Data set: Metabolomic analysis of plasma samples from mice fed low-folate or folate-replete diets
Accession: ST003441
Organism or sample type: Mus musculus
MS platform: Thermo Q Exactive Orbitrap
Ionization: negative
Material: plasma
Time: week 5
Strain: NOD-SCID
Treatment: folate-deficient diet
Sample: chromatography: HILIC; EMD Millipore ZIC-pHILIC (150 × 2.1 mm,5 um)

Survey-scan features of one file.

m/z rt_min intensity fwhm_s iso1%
406.904 10.58 5.8e4 44 -
220.937 10.58 5.4e4 40 -
74.994 10.58 4.3e4 60 -
275.032 10.58 3.9e4 9 -
296.764 10.58 3.6e4 60 -
172.026 10.58 3.6e4 24 -
260.999 10.60 2.0e5 13 -
257.925 10.60 7.9e4 40 -
300.992 10.60 4.9e4 12 -
233.078 10.62 4.7e5 12 9
260.126 10.62 4.3e5 12 10
243.024 10.62 3.5e5 18 -
203.835 10.62 3.1e5 73 -
282.108 10.62 1.0e5 12 -
255.060 10.62 1.0e5 11 -
265.006 10.62 8.7e4 14 -
229.084 10.62 3.9e4 8 -
120.013 10.64 9.4e4 19 -
307.152 10.64 8.3e4 15 -
247.031 10.66 7.8e4 15 -
101.021 10.66 5.7e4 5 -
242.913 10.66 5.1e4 11 -
344.977 10.68 2.6e5 12 13
396.958 10.68 8.7e4 11 -
343.981 10.68 8.0e4 11 -
422.954 10.68 6.6e4 12 -
182.971 10.68 5.9e4 8 -
272.961 10.68 4.7e4 8 -
219.171 10.68 3.7e4 15 -
150.031 10.70 5.3e5 12 -
166.997 10.70 4.2e5 8 -
105.038 10.70 2.3e5 12 -
140.012 10.70 2.2e5 14 -
107.934 10.70 1.3e5 202 -
206.989 10.70 1.2e5 9 -
313.019 10.70 1.2e5 7 -
78.959 10.70 7.9e4 11 -
241.013 10.70 7.1e4 18 -
266.999 10.70 4.3e4 14 -
335.001 10.70 4.1e4 7 -
356.983 10.70 4.1e4 6 -
873.677 10.70 4.1e4 30 -
217.990 10.70 3.7e4 9 -
378.085 10.70 3.6e4 5 -
326.967 10.72 4.8e4 12 -
296.123 10.74 1.2e5 8 -
145.062 10.74 5.7e4 7 -
264.974 10.76 8.9e4 6 -
286.956 10.76 6.7e4 4 -
217.120 10.76 5.1e4 8 -
260.089 10.78 2.4e5 9 14
201.052 10.78 1.5e5 9 -
239.035 10.78 1.2e5 11 -
219.063 10.78 7.0e4 6 -
312.892 10.80 3.1e5 6 -
284.948 10.80 1.8e5 6 -
229.012 10.80 1.6e5 15 -
330.903 10.80 1.5e5 5 -
390.870 10.80 9.1e4 5 -
335.063 10.80 8.5e4 7 -
338.888 10.80 7.8e4 7 -
158.944 10.80 6.9e4 6 -
372.119 10.80 6.2e4 9 -
302.053 10.80 4.1e4 23 -
313.891 10.80 3.9e4 7 -
259.014 10.82 1.8e5 11 -
261.029 10.82 8.6e4 8 -
330.954 10.82 7.4e4 11 -
325.079 10.82 4.9e4 8 -
416.830 10.82 4.2e4 42 -
326.990 10.82 4.2e4 8 -
355.089 10.82 3.8e4 12 -
298.025 10.84 9.3e4 12 -
288.997 10.84 7.3e4 9 -
136.950 10.84 5.8e4 71 -
137.025 10.84 5.7e4 154 -
307.008 10.84 4.2e4 11 -
352.863 10.84 4.0e4 43 -
133.015 10.86 4.0e5 4 -
237.903 10.86 7.0e4 30 -
194.997 10.86 5.7e4 12 -
454.814 10.86 5.3e4 15 -
96.960 10.86 4.6e4 6 -
436.804 10.86 4.2e4 20 -
332.892 10.86 4.1e4 30 -
480.834 10.86 3.6e4 49 -
193.036 10.87 3.4e5 21 9
394.847 10.87 3.2e5 22 12
333.060 10.87 2.6e5 11 -
259.023 10.87 2.3e5 18 -
139.007 10.87 1.8e5 16 -
434.865 10.87 1.8e5 26 -
103.004 10.87 1.7e5 9 -
255.913 10.87 9.8e4 28 -
335.880 10.87 8.9e4 12 -
458.854 10.87 7.3e4 18 -
178.941 10.87 5.9e4 15 -
632.786 10.87 4.9e4 9 -
554.826 10.87 4.4e4 29 -
156.067 10.87 3.7e4 96 -
538.819 10.87 3.7e4 12 -
135.945 10.87 3.6e4 59 -
412.883 10.89 4.0e5 15 -
196.951 10.89 8.8e4 14 -
94.984 10.89 8.1e4 27 -
610.803 10.89 7.6e4 8 -
196.895 10.89 7.4e4 14 -
376.836 10.89 7.3e4 11 -
652.759 10.89 4.9e4 13 -
406.036 10.89 4.6e4 23 -
572.792 10.89 4.3e4 9 -
316.870 10.89 3.8e4 18 -
158.926 10.91 4.2e5 15 -
474.814 10.91 2.0e5 12 13
98.974 10.91 1.1e5 18 -
532.844 10.91 1.1e5 19 -
496.796 10.91 6.3e4 23 -
510.861 10.91 6.2e4 12 -
438.855 10.91 5.1e4 25 -
630.821 10.91 4.9e4 14 -
398.887 10.91 4.5e4 12 -
450.839 10.91 4.4e4 32 -
181.088 10.91 3.7e4 151 -
308.058 10.93 2.4e5 56 10
436.829 10.93 1.9e5 18 -
534.806 10.93 1.9e5 15 -
454.840 10.93 1.7e5 27 -
163.025 10.93 1.7e5 20 -
221.061 10.93 1.5e5 13 -
360.877 10.93 9.0e4 19 -
96.966 10.93 7.8e4 12 -
390.901 10.93 7.7e4 11 -
336.877 10.93 6.9e4 15 -
882.569 10.93 5.8e4 33 -
432.858 10.93 4.7e4 9 -
576.763 10.93 4.0e4 9 -
504.012 10.93 3.9e4 23 -
552.803 10.93 3.6e4 16 -
118.041 10.93 3.6e4 35 -
179.057 10.95 4.9e5 12 8
378.888 10.95 9.2e4 14 -
96.973 10.95 8.2e4 19 -
467.092 10.95 7.3e4 13 -
232.903 10.95 7.0e4 33 -
518.821 10.95 5.9e4 19 -
357.000 10.95 5.3e4 14 -
277.034 10.95 4.7e4 13 -
428.858 10.95 4.7e4 18 -
574.800 10.95 4.4e4 22 -
197.013 10.95 4.4e4 23 -
856.552 10.95 4.3e4 14 -
96.995 10.95 3.6e4 20 -
412.871 10.97 1.3e5 21 -
168.991 10.97 1.2e5 10 -
654.766 10.97 6.9e4 7 -
556.789 10.97 5.6e4 13 -
133.010 10.99 1.7e5 8 -
254.937 10.99 9.8e4 10 -
476.822 10.99 9.1e4 34 -
256.911 10.99 6.3e4 35 -
132.973 10.99 5.6e4 12 -
296.896 10.99 5.4e4 25 -
238.978 11.01 2.2e5 12 -
330.880 11.01 8.3e4 20 -
282.253 11.01 4.2e4 65 -
321.064 11.01 4.1e4 6 -
221.947 11.01 3.9e4 12 -
71.014 11.03 2.0e5 12 -
105.019 11.03 1.9e5 30 -
272.948 11.03 7.3e4 13 -
252.974 11.03 6.9e4 7 -
237.981 11.03 5.5e4 12 -
216.917 11.03 4.0e4 36 -
394.933 11.03 3.9e4 13 -
498.847 11.03 3.7e4 25 -
314.895 11.03 3.7e4 16 -
198.918 11.05 3.3e5 39 -
316.955 11.05 1.8e5 13 -
275.022 11.05 1.1e5 7 -
72.993 11.05 5.3e4 9 -
314.966 11.07 2.6e5 14 8
235.992 11.07 9.2e4 14 -
189.005 11.07 6.6e4 9 -
133.055 11.07 6.3e4 13 -
216.136 11.07 4.8e4 19 -
315.959 11.07 3.8e4 10 -
401.071 11.07 3.5e4 13 -
236.989 11.09 3.6e5 15 -
424.050 11.11 1.4e5 22 -
313.970 11.11 7.0e4 15 -
392.944 11.11 5.3e4 22 -
235.122 11.11 3.9e4 91 -
314.114 11.11 3.7e4 7 -
231.147 11.11 3.5e4 12 -
456.847 11.13 6.2e4 28 -
139.052 11.13 3.9e4 63 -
434.853 11.13 3.8e4 35 -
356.863 11.15 2.2e5 35 -
296.870 11.15 2.2e5 33 -
336.888 11.15 2.1e5 42 -
130.088 11.15 1.1e5 86 -
358.888 11.15 9.5e4 42 -
392.858 11.15 8.6e4 14 -
294.907 11.15 5.7e4 32 -
346.127 11.15 4.7e4 7 -
256.918 11.15 4.6e4 18 -
238.900 11.17 5.4e4 41 -
318.878 11.17 5.2e4 35 -
340.878 11.17 4.7e4 32 -
525.994 11.17 3.9e4 39 -
280.910 11.19 8.3e4 35 -
405.129 11.19 6.7e4 12 -
238.911 11.19 6.2e4 34 -
238.128 11.19 6.1e4 96 -
258.992 11.19 6.0e4 15 -
136.962 11.19 5.4e4 65 -
200.944 11.21 6.2e4 54 -
293.136 11.21 6.2e4 12 -
434.815 11.21 3.8e4 16 -
428.018 11.21 3.8e4 43 -
143.108 11.23 3.9e5 49 -
307.152 11.23 2.9e5 11 14
374.848 11.23 1.8e5 14 14
276.896 11.23 1.4e5 41 -
390.870 11.23 1.2e5 28 -
335.158 11.23 1.0e5 12 -
220.900 11.23 7.6e4 40 -
187.109 11.23 6.6e4 13 -
198.866 11.23 4.1e4 128 -
219.172 11.23 4.0e4 22 -
294.881 11.25 1.5e5 32 -
421.067 11.25 1.4e5 18 -
118.952 11.25 1.3e5 73 -
338.888 11.25 9.8e4 64 -
372.859 11.25 9.5e4 29 -
156.937 11.25 5.4e4 39 -
203.068 11.25 4.8e4 8 -
230.997 11.25 4.1e4 9 -
176.944 11.26 4.9e4 32 -
261.008 11.28 9.3e4 15 -
260.911 11.28 8.7e4 71 -
439.098 11.28 7.1e4 12 -
235.914 11.30 1.0e5 37 -
232.131 11.30 8.1e4 18 -
194.869 11.32 2.0e5 172 -
328.938 11.32 9.8e4 12 -
380.870 11.32 4.8e4 42 -
217.036 11.32 4.7e4 9 -
261.026 11.32 4.3e4 11 -
386.183 11.32 3.8e4 92 -
194.997 11.32 3.5e4 21 -
203.104 11.34 1.2e5 11 -
289.116 11.34 8.2e4 9 -
390.956 11.34 4.4e4 14 -
152.928 11.34 3.7e4 69 -
387.971 11.36 5.5e4 12 -
388.967 11.38 1.6e5 14 -
196.929 11.38 1.1e5 66 -
396.855 11.38 6.9e4 28 -
228.997 11.38 6.4e4 13 -
466.944 11.38 6.1e4 13 -
298.878 11.38 5.2e4 32 -
239.004 11.38 5.0e4 15 -
265.149 11.38 4.0e4 44 -
331.902 11.38 3.5e4 39 -
152.987 11.40 1.5e5 11 -
310.989 11.40 8.5e4 13 -
317.100 11.40 6.5e4 12 -
229.047 11.40 5.1e4 18 -
444.083 11.40 4.1e4 11 -
403.148 11.42 1.2e5 9 -
182.997 11.42 7.1e4 12 -
356.100 11.42 6.5e4 12 -
176.944 11.42 4.7e4 18 -
253.924 11.44 7.2e4 39 -
236.911 11.44 6.5e4 38 -
262.964 11.44 5.1e4 12 -
338.074 11.44 4.6e4 9 -
312.892 11.46 5.2e5 35 -
189.052 11.46 1.0e5 14 -
175.947 11.46 8.4e4 49 -
289.105 11.46 7.9e4 9 -
176.021 11.46 6.9e4 11 -
408.880 11.46 6.7e4 27 -
356.899 11.46 6.4e4 34 -
260.893 11.46 5.7e4 34 -
278.921 11.46 3.9e4 46 -
332.111 11.46 3.6e4 6 -
201.136 11.48 1.1e5 18 -
225.008 11.48 6.3e4 12 -
104.036 11.48 5.8e4 12 -
210.932 11.48 5.3e4 65 -
286.913 11.48 4.1e4 66 -
313.891 11.50 9.0e4 29 -
219.136 11.50 5.5e4 14 -
259.023 11.52 4.2e5 11 9
330.903 11.52 2.1e5 35 -
310.903 11.52 8.6e4 60 -
194.906 11.52 6.1e4 42 -
357.001 11.52 4.2e4 9 -
861.557 11.54 1.1e5 59 -
883.540 11.54 5.5e4 40 -
348.913 11.54 5.1e4 33 -
469.046 11.54 3.8e4 14 -
857.526 11.56 1.3e5 64 54
523.058 11.56 8.3e4 12 -
132.031 11.56 8.0e4 11 -
158.083 11.56 6.2e4 12 -
450.067 11.56 6.0e4 12 -
175.037 11.56 5.4e4 8 -
314.889 11.56 4.3e4 34 -
429.089 11.58 4.8e5 12 10
303.084 11.58 2.5e5 9 15
432.093 11.58 1.9e5 12 -
447.064 11.58 1.9e5 12 14
430.081 11.58 5.9e4 11 -
545.042 11.58 5.5e4 12 -
304.062 11.58 4.5e4 11 -
909.556 11.58 3.6e4 49 -
184.986 11.60 3.7e5 19 -
246.062 11.60 1.4e5 11 -
285.073 11.60 1.2e5 9 -
226.942 11.60 7.2e4 12 -
203.057 11.60 5.7e4 21 -
554.139 11.60 5.1e4 11 -
116.960 11.60 3.9e4 145 -
293.892 11.60 3.6e4 49 -
90.019 11.62 1.4e5 24 -
228.052 11.62 4.8e4 9 -
288.960 11.62 3.5e4 9 -
833.524 11.64 4.8e4 52 -
242.115 11.64 4.5e4 13 -
120.013 11.64 3.9e4 25 -
275.089 11.66 4.3e5 9 12
887.566 11.66 3.6e5 59 33
390.042 11.66 7.3e4 8 -
98.398 11.66 6.8e4 66 -
213.986 11.66 3.6e4 11 -
302.148 11.68 4.9e5 12 13
372.067 11.68 1.1e5 11 -
296.123 11.68 9.6e4 11 -
286.014 11.68 4.9e4 66 -
367.029 11.68 3.6e4 11 -
862.561 11.70 6.4e4 53 -
394.101 11.70 5.1e4 11 -
324.130 11.70 4.3e4 11 -
400.125 11.70 4.0e4 11 -
237.125 11.72 4.1e5 132 -
158.944 11.72 7.9e4 69 -
766.545 11.72 4.6e4 65 -
372.119 11.74 6.9e4 12 -
261.073 11.74 4.4e4 11 -
351.058 11.76 2.2e5 12 13
209.031 11.76 1.0e5 12 -
289.068 11.76 6.0e4 9 -
271.058 11.76 3.5e4 11 -
118.999 11.78 9.5e4 12 -
251.987 11.80 1.5e5 12 -
260.126 11.82 2.2e5 12 8
408.939 11.82 7.0e4 11 -
170.992 11.82 6.2e4 11 -
268.969 11.82 5.9e4 8 -
330.961 11.84 2.4e5 12 14
329.965 11.84 7.0e4 11 -
146.046 11.86 1.4e5 11 -
149.016 11.86 5.5e4 9 -
190.036 11.86 4.4e4 8 -
403.185 11.86 3.5e4 8 -
143.108 11.88 3.5e5 6 -
256.896 11.88 4.8e4 58 -
224.916 11.91 6.5e4 59 -
174.955 11.93 7.5e4 47 -
199.960 11.93 4.3e4 7 -
186.000 11.93 4.1e4 12 -
335.903 11.93 3.5e4 49 -
156.944 11.95 4.9e4 25 -
360.870 11.95 4.4e4 52 -
214.940 11.95 4.2e4 63 -
257.925 11.95 4.1e4 52 -
220.937 11.95 4.0e4 39 -
143.108 11.97 3.6e5 7 -
221.952 11.97 9.7e4 12 -
162.961 11.97 6.7e4 38 -
202.974 11.97 4.1e4 12 -
233.925 11.97 3.7e4 42 -
154.948 11.99 4.7e5 51 -
205.036 11.99 3.6e5 13 8
200.969 11.99 7.8e4 14 -
381.204 11.99 4.4e4 99 -
187.025 11.99 4.3e4 11 -
78.959 12.01 2.4e5 11 -
136.008 12.01 1.4e5 13 -
205.973 12.01 1.2e5 14 -
168.982 12.01 7.5e4 11 -
112.937 12.01 7.1e4 12 -
125.025 12.01 6.5e4 30 -
79.957 12.01 6.2e4 17 -
94.984 12.01 3.6e4 12 -
236.024 12.03 9.9e4 10 -
145.099 12.03 8.4e4 17 -
